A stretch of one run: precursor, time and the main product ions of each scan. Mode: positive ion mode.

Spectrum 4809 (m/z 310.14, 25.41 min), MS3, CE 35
|m/z (Th)|Relative intensity (%)|
|:---|:---|
|292.1212|100|
|282.1783|17|
|264.1212|21|
|178.0523|5|
|166.0062|17|
|120.0296|5|

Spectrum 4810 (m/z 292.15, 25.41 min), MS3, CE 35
|m/z (Th)|Relative intensity (%)|
|:---|:---|
|274.0180|21|
|264.2592|23|
|246.1743|35|
|244.0826|7|
|228.2940|13|
|225.9991|9|
|218.1292|3|
|192.1167|100|
|165.8713|10|
|156.3742|6|
|130.0465|6|
|127.0751|4|
|119.9873|19|
|116.7100|3|

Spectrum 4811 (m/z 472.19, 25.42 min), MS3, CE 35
|m/z (Th)|Relative intensity (%)|
|:---|:---|
|454.2468|37|
|444.1155|3|
|436.2480|8|
|426.2682|3|
|406.2273|18|
|310.1583|100|
|292.1329|35|
|264.2179|3|
|244.2004|5|
|166.0117|3|

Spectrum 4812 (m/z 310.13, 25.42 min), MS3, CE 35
|m/z (Th)|Relative intensity (%)|
|:---|:---|
|292.2292|100|
|282.1488|16|
|274.2995|3|
|264.2221|26|
|166.0712|18|
|120.1492|4|

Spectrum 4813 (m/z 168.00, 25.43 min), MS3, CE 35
|m/z (Th)|Relative intensity (%)|
|:---|:---|
|149.9202|58|
|140.1134|7|
|137.9300|23|
|127.0203|11|
|125.9892|61|
|124.2182|2|
|121.9823|3|
|109.9467|100|
|108.0017|3|

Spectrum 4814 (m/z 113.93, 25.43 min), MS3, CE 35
|m/z (Th)|Relative intensity (%)|
|:---|:---|
|95.8698|100|

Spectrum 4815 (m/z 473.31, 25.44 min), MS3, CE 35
|m/z (Th)|Relative intensity (%)|
|:---|:---|
|455.2700|52|
|445.1423|3|
|437.2522|14|
|419.3235|3|
|407.2737|26|
|311.1705|100|
|310.1372|38|
|293.2453|33|
|292.1781|17|
|245.1229|3|

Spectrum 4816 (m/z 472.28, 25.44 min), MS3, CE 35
|m/z (Th)|Relative intensity (%)|
|:---|:---|
|454.1691|61|
|436.2595|14|
|426.0063|2|
|418.2796|2|
|406.1801|25|
|388.2812|2|
|328.1323|2|
|310.2491|100|
|292.1403|40|
|264.2176|3|
|244.1351|3|
|165.9906|3|

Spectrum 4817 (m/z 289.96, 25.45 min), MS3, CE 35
|m/z (Th)|Relative intensity (%)|
|:---|:---|
|271.8373|56|
|236.0141|95|
|205.7430|49|
|199.0525|56|
|184.0369|100|
|110.1486|58|

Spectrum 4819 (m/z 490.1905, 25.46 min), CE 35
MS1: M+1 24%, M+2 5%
|m/z (Th)|Relative intensity (%)|
|:---|:---|
|472.2020|100|
|454.2194|6|
|310.1941|6|
|166.0938|3|

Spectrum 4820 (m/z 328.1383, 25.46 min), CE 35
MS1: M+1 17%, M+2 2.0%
|m/z (Th)|Relative intensity (%)|
|:---|:---|
|311.0997|100|

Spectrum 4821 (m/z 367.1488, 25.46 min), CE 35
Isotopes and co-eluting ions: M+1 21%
|m/z (Th)|Relative intensity (%)|
|:---|:---|
|350.2463|12|
|349.1206|40|
|332.1367|3|
|331.1364|17|
|313.0414|5|
|296.1952|2|
|283.1501|2|
|276.1221|5|
|271.1299|6|
|247.1339|30|
|230.1406|3|
|229.1065|11|
|205.0557|100|
|188.1125|26|

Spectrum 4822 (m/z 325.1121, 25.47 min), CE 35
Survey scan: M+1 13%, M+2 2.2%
|m/z (Th)|Relative intensity (%)|
|:---|:---|
|308.2391|53|
|298.0196|3|
|295.8694|2|
|290.0602|25|
|289.2144|6|
|280.0373|10|
|272.0838|6|
|270.2859|17|
|269.1777|100|
|268.2231|20|
|259.8954|3|
|173.9482|2|
|151.0508|3|

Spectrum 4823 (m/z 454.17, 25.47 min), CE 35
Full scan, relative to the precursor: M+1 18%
|m/z (Th)|Relative intensity (%)|
|:---|:---|
|436.0432|6|
|327.9215|5|
|291.9667|4|
|288.8750|5|
|270.9774|8|
|166.0716|100|

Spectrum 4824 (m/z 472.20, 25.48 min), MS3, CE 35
|m/z (Th)|Relative intensity (%)|
|:---|:---|
|454.2062|30|
|444.1937|2|
|436.2576|5|
|406.2266|11|
|310.1477|100|
|292.1846|42|
|264.2289|3|
|244.2475|3|
|166.0868|2|

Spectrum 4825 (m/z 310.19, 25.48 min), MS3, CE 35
|m/z (Th)|Relative intensity (%)|
|:---|:---|
|292.1473|100|
|282.0583|36|
|264.1393|15|
|244.2832|2|
|220.1617|3|
|178.0600|3|
|166.1310|12|

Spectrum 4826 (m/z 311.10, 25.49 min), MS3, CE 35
|m/z (Th)|Relative intensity (%)|
|:---|:---|
|293.1517|100|
|283.1587|14|
|265.1866|19|
|264.4776|3|
|179.0676|4|
|178.0227|2|
|166.9860|8|
|166.0321|7|
|121.0872|2|

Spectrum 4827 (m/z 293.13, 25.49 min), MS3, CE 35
|m/z (Th)|Relative intensity (%)|
|:---|:---|
|275.5099|8|
|264.9119|66|
|257.2616|20|
|247.1449|57|
|245.1304|36|
|227.9985|10|
|219.3007|6|
|205.0248|13|
|199.9198|21|
|193.0544|100|
|182.0662|4|
|146.2717|9|
|142.6274|5|

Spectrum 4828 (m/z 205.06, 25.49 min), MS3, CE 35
|m/z (Th)|Relative intensity (%)|
|:---|:---|
|188.0891|100|

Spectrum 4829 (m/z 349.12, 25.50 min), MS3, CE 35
|m/z (Th)|Relative intensity (%)|
|:---|:---|
|332.2805|23|
|331.1122|100|
|313.1292|23|
|301.3111|4|
|283.2245|14|
|271.2192|3|
|259.1687|5|
|258.2091|3|
|254.1574|2|
|229.1046|9|
|205.1547|4|
|202.1760|12|
|173.0756|3|

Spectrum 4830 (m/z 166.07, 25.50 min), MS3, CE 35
|m/z (Th)|Relative intensity (%)|
|:---|:---|
|149.0388|11|
|148.3644|2|
|119.9783|100|

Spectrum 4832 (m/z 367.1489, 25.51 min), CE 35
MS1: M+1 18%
|m/z (Th)|Relative intensity (%)|
|:---|:---|
|350.2386|9|
|349.1502|31|
|332.2434|3|
|331.1597|12|
|313.1709|3|
|301.1800|2|
|276.1514|3|
|271.1635|4|
|247.1097|29|
|230.1967|3|
|229.0963|10|
|204.9962|100|
|188.0350|24|

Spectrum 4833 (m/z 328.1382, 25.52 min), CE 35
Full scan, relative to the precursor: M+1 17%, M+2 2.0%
|m/z (Th)|Relative intensity (%)|
|:---|:---|
|311.1522|100|

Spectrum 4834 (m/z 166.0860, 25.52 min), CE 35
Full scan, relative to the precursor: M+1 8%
|m/z (Th)|Relative intensity (%)|
|:---|:---|
|148.9423|8|
|119.9911|100|

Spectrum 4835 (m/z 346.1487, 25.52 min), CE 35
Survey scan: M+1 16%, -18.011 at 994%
|m/z (Th)|Relative intensity (%)|
|:---|:---|
|328.2511|6|
|327.2913|4|
|263.1928|21|
|262.1092|100|
|245.0742|4|
|244.1852|9|
|166.0544|63|
|119.9451|6|

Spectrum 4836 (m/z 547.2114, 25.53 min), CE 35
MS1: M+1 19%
|m/z (Th)|Relative intensity (%)|
|:---|:---|
|538.4447|10|
|530.3834|17|
|529.6579|24|
|528.8911|34|
|512.3061|9|
|501.6017|13|
|493.0894|10|
|456.7142|39|
|427.2126|13|
|385.1378|24|
|382.1034|19|
|367.1658|100|
|301.0198|10|
|203.9120|7|

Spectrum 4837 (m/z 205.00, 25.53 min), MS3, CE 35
|m/z (Th)|Relative intensity (%)|
|:---|:---|
|188.0163|100|

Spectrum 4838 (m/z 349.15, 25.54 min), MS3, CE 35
|m/z (Th)|Relative intensity (%)|
|:---|:---|
|332.2938|22|
|331.1808|100|
|313.2829|14|
|303.3008|4|
|300.9916|8|
|295.1246|4|
|283.2926|10|
|271.1667|3|
|259.2272|3|
|258.3416|6|
|229.1219|15|
|216.9463|5|
|204.8515|5|
|173.0445|4|

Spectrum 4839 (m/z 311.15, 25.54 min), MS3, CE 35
|m/z (Th)|Relative intensity (%)|
|:---|:---|
|293.1696|100|
|283.0330|17|
|265.1962|19|
|179.0884|4|
|178.0889|2|
|167.0287|10|
|165.9959|7|

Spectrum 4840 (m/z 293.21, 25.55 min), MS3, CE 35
|m/z (Th)|Relative intensity (%)|
|:---|:---|
|274.9175|10|
|264.9540|25|
|247.0441|100|
|245.1528|47|
|228.9879|33|
|215.2886|14|
|209.0207|28|
|192.7771|24|
|183.0129|21|
|166.8386|23|
|166.0105|35|
|142.8714|17|
|127.0424|23|
|121.0768|16|

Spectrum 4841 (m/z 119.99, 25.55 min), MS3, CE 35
|m/z (Th)|Relative intensity (%)|
|:---|:---|
|103.5767|10|
|102.8837|73|
|92.9654|100|
|90.7359|5|
|78.9230|5|

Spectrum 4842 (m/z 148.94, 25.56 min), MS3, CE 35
|m/z (Th)|Relative intensity (%)|
|:---|:---|
|130.9937|100|

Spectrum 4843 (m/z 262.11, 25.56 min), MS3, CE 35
|m/z (Th)|Relative intensity (%)|
|:---|:---|
|244.1952|100|
|226.1792|7|
|166.1118|2|

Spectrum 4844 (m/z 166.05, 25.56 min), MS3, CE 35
|m/z (Th)|Relative intensity (%)|
|:---|:---|
|148.9773|11|
|120.0394|100|

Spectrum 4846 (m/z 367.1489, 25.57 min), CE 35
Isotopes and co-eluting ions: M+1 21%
|m/z (Th)|Relative intensity (%)|
|:---|:---|
|350.2000|10|
|349.2030|33|
|332.1020|3|
|331.1296|11|
|313.1797|5|
|296.1651|3|
|276.0400|4|
|271.0867|6|
|247.1615|31|
|230.1730|4|
|229.0984|10|
|205.1070|100|
|188.0006|25|

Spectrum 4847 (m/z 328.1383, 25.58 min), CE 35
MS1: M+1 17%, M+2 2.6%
|m/z (Th)|Relative intensity (%)|
|:---|:---|
|311.1573|100|

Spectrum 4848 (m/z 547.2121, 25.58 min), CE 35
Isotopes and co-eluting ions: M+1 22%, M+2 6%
|m/z (Th)|Relative intensity (%)|
|:---|:---|
|530.0364|5|
|529.2508|19|
|517.5089|3|
|511.1204|8|
|457.3284|4|
|448.3627|5|
|432.4115|8|
|397.3478|7|
|385.1512|27|
|382.0833|33|
|367.2299|100|
|331.3797|3|
|295.0785|4|
|205.0271|3|

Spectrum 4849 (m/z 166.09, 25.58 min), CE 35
|m/z (Th)|Relative intensity (%)|
|:---|:---|
|148.9320|8|
|119.9814|100|

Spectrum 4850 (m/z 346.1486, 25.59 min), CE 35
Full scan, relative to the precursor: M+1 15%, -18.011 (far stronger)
|m/z (Th)|Relative intensity (%)|
|:---|:---|
|336.8134|3|
|328.0932|11|
|327.3121|3|
|263.1749|63|
|262.1417|100|
|245.3062|6|
|244.1903|27|
|213.0278|5|
|165.9967|68|
|119.9351|13|

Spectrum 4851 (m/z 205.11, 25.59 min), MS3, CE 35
|m/z (Th)|Relative intensity (%)|
|:---|:---|
|188.1055|100|

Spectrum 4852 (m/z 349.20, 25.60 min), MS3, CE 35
|m/z (Th)|Relative intensity (%)|
|:---|:---|
|332.2108|28|
|331.1433|100|
|313.1136|20|
|301.0150|3|
|283.2791|12|
|270.9963|3|
|259.1651|6|
|258.1704|2|
|253.9979|2|
|229.1399|5|
|215.2581|3|
|205.1300|5|
|202.0783|7|
|156.0616|2|

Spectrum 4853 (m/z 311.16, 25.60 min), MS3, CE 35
|m/z (Th)|Relative intensity (%)|
|:---|:---|
|293.2206|100|
|283.0687|18|
|265.1653|21|
|179.1212|5|
|178.0538|3|
|167.0785|11|
|165.9723|7|
|121.0848|2|

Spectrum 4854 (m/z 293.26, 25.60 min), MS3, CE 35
|m/z (Th)|Relative intensity (%)|
|:---|:---|
|265.2286|22|
|262.6878|5|
|247.1531|54|
|245.1971|39|
|233.4084|16|
|228.8205|3|
|217.1229|32|
|211.2008|15|
|193.0833|100|
|166.9922|2|
|127.1498|9|
|121.0632|16|
|99.0438|3|
|96.8397|9|

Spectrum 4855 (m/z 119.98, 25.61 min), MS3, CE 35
|m/z (Th)|Relative intensity (%)|
|:---|:---|
|103.0435|70|
|92.8706|100|
|91.0413|4|
|78.9638|5|

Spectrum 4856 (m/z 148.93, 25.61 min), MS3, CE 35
|m/z (Th)|Relative intensity (%)|
|:---|:---|
|130.9188|100|

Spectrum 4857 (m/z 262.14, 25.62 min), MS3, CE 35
|m/z (Th)|Relative intensity (%)|
|:---|:---|
|244.2098|100|
|226.2074|9|
|166.2103|2|

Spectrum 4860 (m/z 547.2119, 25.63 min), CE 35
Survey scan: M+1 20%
|m/z (Th)|Relative intensity (%)|
|:---|:---|
|530.3727|5|
|529.2292|22|
|511.2810|8|
|502.1923|5|
|445.2678|17|
|427.1688|6|
|414.3644|4|
|397.2095|5|
|385.2473|15|
|382.1901|13|
|367.2351|100|
|353.1744|4|
|203.1040|4|
|189.9130|5|

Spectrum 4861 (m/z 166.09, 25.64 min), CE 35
|m/z (Th)|Relative intensity (%)|
|:---|:---|
|148.8871|7|
|119.9336|100|

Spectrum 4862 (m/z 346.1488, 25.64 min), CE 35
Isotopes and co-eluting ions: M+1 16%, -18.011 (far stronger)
|m/z (Th)|Relative intensity (%)|
|:---|:---|
|328.2665|11|
|263.1579|24|
|262.1617|100|
|244.1327|16|
|213.1560|5|
|166.0507|41|

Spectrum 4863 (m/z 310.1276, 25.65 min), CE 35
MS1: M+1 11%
|m/z (Th)|Relative intensity (%)|
|:---|:---|
|292.1735|100|
|282.2087|16|
|264.1072|23|
|178.0148|7|
|166.0135|19|
|132.0974|3|
|120.0180|4|

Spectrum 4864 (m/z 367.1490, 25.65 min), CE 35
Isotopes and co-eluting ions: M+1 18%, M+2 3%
|m/z (Th)|Relative intensity (%)|
|:---|:---|
|351.2569|15|
|350.1966|60|
|349.3024|7|
|332.2277|24|
|277.1526|7|
|272.1464|11|
|248.1078|35|
|247.0023|23|
|230.1020|13|
|229.0677|7|
|206.1076|100|
|204.9980|61|
|189.0607|28|
|187.9919|13|

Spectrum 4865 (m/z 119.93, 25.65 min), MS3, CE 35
|m/z (Th)|Relative intensity (%)|
|:---|:---|
|103.0322|89|
|93.0442|100|

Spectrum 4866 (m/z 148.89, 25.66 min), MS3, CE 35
|m/z (Th)|Relative intensity (%)|
|:---|:---|
|130.9262|100|

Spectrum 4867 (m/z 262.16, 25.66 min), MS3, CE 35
|m/z (Th)|Relative intensity (%)|
|:---|:---|
|244.1212|100|
|226.1454|9|

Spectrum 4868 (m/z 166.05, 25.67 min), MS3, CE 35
|m/z (Th)|Relative intensity (%)|
|:---|:---|
|149.0652|100|

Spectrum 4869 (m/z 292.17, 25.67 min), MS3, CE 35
|m/z (Th)|Relative intensity (%)|
|:---|:---|
|274.1620|6|
|264.2662|3|
|246.1145|59|
|244.0765|100|
|232.2695|2|
|228.1058|7|
|227.0646|4|
|226.0824|4|
|216.0531|14|
|209.0618|3|
|198.1854|7|
|143.1529|6|
|96.9170|7|

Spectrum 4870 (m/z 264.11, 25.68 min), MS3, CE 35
|m/z (Th)|Relative intensity (%)|
|:---|:---|
|246.0809|100|
|228.2015|39|
|210.1754|20|
|198.2139|9|
|186.1270|30|
|168.0819|27|
|161.9968|10|
|156.0316|40|
|143.9465|72|
|134.0555|28|
|132.0312|44|
|119.9670|24|
|116.9821|10|
|105.0160|10|

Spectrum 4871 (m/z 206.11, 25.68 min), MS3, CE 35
|m/z (Th)|Relative intensity (%)|
|:---|:---|
|189.1016|100|
|188.0013|4|

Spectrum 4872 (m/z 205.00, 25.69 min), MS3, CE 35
|m/z (Th)|Relative intensity (%)|
|:---|:---|
|188.1457|100|

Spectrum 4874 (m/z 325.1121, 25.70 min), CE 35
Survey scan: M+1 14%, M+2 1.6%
|m/z (Th)|Relative intensity (%)|
|:---|:---|
|308.1559|5|
|307.0804|7|
|288.9744|26|
|279.0100|2|
|271.2321|7|
|269.2504|100|
|268.1451|93|
|259.0158|6|
|253.1814|4|
|180.0756|2|
|162.9757|4|
|144.9446|3|

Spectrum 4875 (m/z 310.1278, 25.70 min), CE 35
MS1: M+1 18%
|m/z (Th)|Relative intensity (%)|
|:---|:---|
|292.1544|100|
|282.1583|16|
|264.1875|24|
|178.1150|8|
|166.0112|17|
|132.0218|4|
|120.0280|3|

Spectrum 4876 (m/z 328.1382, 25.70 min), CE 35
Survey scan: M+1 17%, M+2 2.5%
|m/z (Th)|Relative intensity (%)|
|:---|:---|
|312.1440|100|
|310.1390|7|

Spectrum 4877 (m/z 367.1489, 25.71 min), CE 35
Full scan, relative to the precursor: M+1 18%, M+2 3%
|m/z (Th)|Relative intensity (%)|
|:---|:---|
|356.1138|5|
|351.2312|15|
|350.2166|46|
|332.1254|20|
|314.1758|14|
|272.0430|9|
|248.1277|44|
|247.1588|17|
|230.1847|13|
|229.0561|9|
|206.1109|100|
|205.0877|68|
|189.1690|23|
|187.9641|20|

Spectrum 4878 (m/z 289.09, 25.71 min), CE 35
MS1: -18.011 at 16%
|m/z (Th)|Relative intensity (%)|
|:---|:---|
|271.1227|100|
|260.9114|10|
|253.0750|45|
|243.0781|31|
|235.0813|14|
|229.1115|19|
|225.0349|19|
|223.0894|18|
|213.1671|14|
|211.1259|19|
|199.0563|28|
|193.1411|11|
|145.0409|17|
|126.9487|40|

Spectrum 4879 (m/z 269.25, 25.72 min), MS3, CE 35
|m/z (Th)|Relative intensity (%)|
|:---|:---|
|253.1949|51|
|213.0870|100|
|212.1005|33|
|167.0186|17|
|155.9303|9|
|149.0616|6|
|120.9948|7|

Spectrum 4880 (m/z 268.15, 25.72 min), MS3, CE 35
|m/z (Th)|Relative intensity (%)|
|:---|:---|
|252.0944|10|
|212.0977|100|
|183.2084|3|
|120.1261|3|
|109.2457|6|

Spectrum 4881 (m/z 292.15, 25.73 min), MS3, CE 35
|m/z (Th)|Relative intensity (%)|
|:---|:---|
|274.2161|7|
|264.1148|3|
|246.0828|49|
|244.1121|100|
|232.0511|3|
|228.0403|6|
|227.0892|4|
|226.1132|5|
|216.1734|18|
|210.0989|3|
|198.1711|11|
|143.0356|5|
|120.0084|3|
|96.9240|7|

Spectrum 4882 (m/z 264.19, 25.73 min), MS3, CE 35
|m/z (Th)|Relative intensity (%)|
|:---|:---|
|246.1708|100|
|227.9890|30|
|217.1073|10|
|204.1272|14|
|198.1989|10|
|186.1311|33|
|168.1104|29|
|161.7858|12|
|156.1464|18|
|143.9894|44|
|134.1472|8|
|132.1202|18|
|120.0426|19|
|119.3841|10|

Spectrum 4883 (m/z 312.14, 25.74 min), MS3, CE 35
|m/z (Th)|Relative intensity (%)|
|:---|:---|
|294.1234|100|
|292.1375|8|
|284.0986|16|
|281.8681|3|
|266.1581|17|
|265.3007|3|
|264.1816|4|
|180.1261|5|
|168.0490|6|
|167.0894|4|
|166.1280|7|
|119.9577|3|

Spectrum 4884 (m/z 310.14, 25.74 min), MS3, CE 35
|m/z (Th)|Relative intensity (%)|
|:---|:---|
|292.1500|100|
|282.1313|15|
|264.2374|7|
|166.0879|18|

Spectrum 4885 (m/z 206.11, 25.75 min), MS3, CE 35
|m/z (Th)|Relative intensity (%)|
|:---|:---|
|189.0166|100|
|188.3140|7|

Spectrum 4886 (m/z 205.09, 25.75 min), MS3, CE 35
|m/z (Th)|Relative intensity (%)|
|:---|:---|
|188.0063|100|

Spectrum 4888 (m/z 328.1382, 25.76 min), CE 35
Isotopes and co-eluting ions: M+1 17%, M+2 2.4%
|m/z (Th)|Relative intensity (%)|
|:---|:---|
|310.1541|100|

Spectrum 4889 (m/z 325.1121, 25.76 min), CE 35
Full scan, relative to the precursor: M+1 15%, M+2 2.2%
|m/z (Th)|Relative intensity (%)|
|:---|:---|
|307.1064|4|
|288.8858|11|
|270.9285|2|
|269.3044|27|
|268.1846|100|
|253.1282|4|
|235.2023|3|
|212.2328|4|

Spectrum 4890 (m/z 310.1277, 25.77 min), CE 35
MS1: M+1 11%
|m/z (Th)|Relative intensity (%)|
|:---|:---|
|292.1431|100|
|282.0868|19|
|264.1351|27|
|178.0813|8|
|166.0508|18|
|131.9992|3|
|119.9599|4|

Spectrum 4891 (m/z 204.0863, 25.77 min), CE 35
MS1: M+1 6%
|m/z (Th)|Relative intensity (%)|
|:---|:---|
|186.0245|42|
|167.9782|100|
|161.9622|3|
|156.0453|19|
|150.0241|7|
|145.0182|5|
|143.9303|11|
|137.9633|29|
|125.9849|27|
|113.9630|64|
|95.9718|15|
|83.9714|3|

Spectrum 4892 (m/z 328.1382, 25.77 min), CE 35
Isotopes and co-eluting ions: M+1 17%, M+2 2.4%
|m/z (Th)|Relative intensity (%)|
|:---|:---|
|312.1298|100|
|310.1362|7|

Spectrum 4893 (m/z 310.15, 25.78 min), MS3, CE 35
|m/z (Th)|Relative intensity (%)|
|:---|:---|
|292.1718|100|
|282.1454|17|
|264.1533|24|
|178.0950|6|
|166.1128|17|
|131.9801|2|
|120.0320|4|

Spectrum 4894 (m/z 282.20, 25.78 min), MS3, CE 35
|m/z (Th)|Relative intensity (%)|
|:---|:---|
|264.2753|100|

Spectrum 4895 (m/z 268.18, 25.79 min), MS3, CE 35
|m/z (Th)|Relative intensity (%)|
|:---|:---|
|212.1061|100|

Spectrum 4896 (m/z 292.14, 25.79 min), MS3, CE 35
|m/z (Th)|Relative intensity (%)|
|:---|:---|
|274.1381|5|
|264.2062|3|
|246.1633|43|
|244.0950|100|
|232.2184|2|
|228.1497|6|
|227.1798|5|
|226.0432|2|
|216.1070|18|
|202.0562|3|
|198.0264|7|
|142.9903|6|
|120.1125|2|
|96.8987|6|

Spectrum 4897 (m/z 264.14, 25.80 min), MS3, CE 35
|m/z (Th)|Relative intensity (%)|
|:---|:---|
|246.1552|100|
|235.2816|19|
|228.0215|29|
|216.0708|12|
|210.1274|37|
|204.2244|17|
|186.0832|48|
|173.9536|28|
|167.8841|23|
|162.1503|15|
|156.0510|53|
|143.9150|42|
|132.0887|30|
|120.0777|42|

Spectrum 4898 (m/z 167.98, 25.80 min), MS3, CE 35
|m/z (Th)|Relative intensity (%)|
|:---|:---|
|150.0251|74|
|140.0747|5|
|137.9945|40|
|127.0323|13|
|126.0082|79|
|125.3436|4|
|109.9745|100|
|108.1058|2|
|98.0040|4|
|81.0721|2|

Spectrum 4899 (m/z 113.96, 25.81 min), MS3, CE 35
|m/z (Th)|Relative intensity (%)|
|:---|:---|
|95.9315|100|

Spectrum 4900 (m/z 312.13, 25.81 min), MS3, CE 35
|m/z (Th)|Relative intensity (%)|
|:---|:---|
|294.2074|100|
|292.1164|9|
|284.0213|18|
|266.1749|17|
|265.3295|3|
|264.1716|4|
|177.9995|4|
|168.0946|4|
|167.0478|4|
|166.0562|7|
|120.0838|3|

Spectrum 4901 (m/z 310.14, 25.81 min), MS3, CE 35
|m/z (Th)|Relative intensity (%)|
|:---|:---|
|292.2280|100|
|282.2274|18|
|264.1267|16|
|244.1792|4|
|178.0441|8|
|166.1067|23|
|120.1029|12|

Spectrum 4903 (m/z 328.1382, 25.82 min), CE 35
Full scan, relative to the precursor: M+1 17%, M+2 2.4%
|m/z (Th)|Relative intensity (%)|
|:---|:---|
|310.1434|100|

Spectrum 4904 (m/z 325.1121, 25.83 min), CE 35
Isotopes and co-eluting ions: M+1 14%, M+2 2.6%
|m/z (Th)|Relative intensity (%)|
|:---|:---|
|307.2657|12|
|271.1815|3|
|269.2454|53|
|268.1306|100|
|258.9831|6|
|253.0410|2|
|237.2026|2|
|212.0267|4|

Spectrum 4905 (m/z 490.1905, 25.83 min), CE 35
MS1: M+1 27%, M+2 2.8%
|m/z (Th)|Relative intensity (%)|
|:---|:---|
|472.2779|100|
|454.2657|5|
|328.1263|2|
|310.1950|4|
|166.0726|3|

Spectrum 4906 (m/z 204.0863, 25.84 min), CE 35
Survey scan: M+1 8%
|m/z (Th)|Relative intensity (%)|
|:---|:---|
|186.0001|41|
|167.9205|100|
|162.0436|3|
|156.0142|18|
|150.0302|6|
|144.9659|4|
|144.0126|12|
|138.0089|23|
|127.0023|3|
|125.9171|27|
|113.8965|50|
|96.9949|2|
|95.9334|14|
|83.8939|2|

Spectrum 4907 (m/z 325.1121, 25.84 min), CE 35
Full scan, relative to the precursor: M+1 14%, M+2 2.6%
|m/z (Th)|Relative intensity (%)|
|:---|:---|
|308.2903|21|
|299.1440|8|
|291.1491|3|
|277.9544|4|
|270.2933|18|
|269.1658|100|
|268.0666|15|
|233.0297|18|
|183.7791|9|
|164.0432|12|

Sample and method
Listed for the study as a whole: food metagenome, blank sample
Instrument: LTQ-FT (Thermo Fisher Scientific)
Sample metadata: food: Honey; organism: food metagenome
Dataset: Untargeted metabolome analysis of foods using LC-MS (1)
Repository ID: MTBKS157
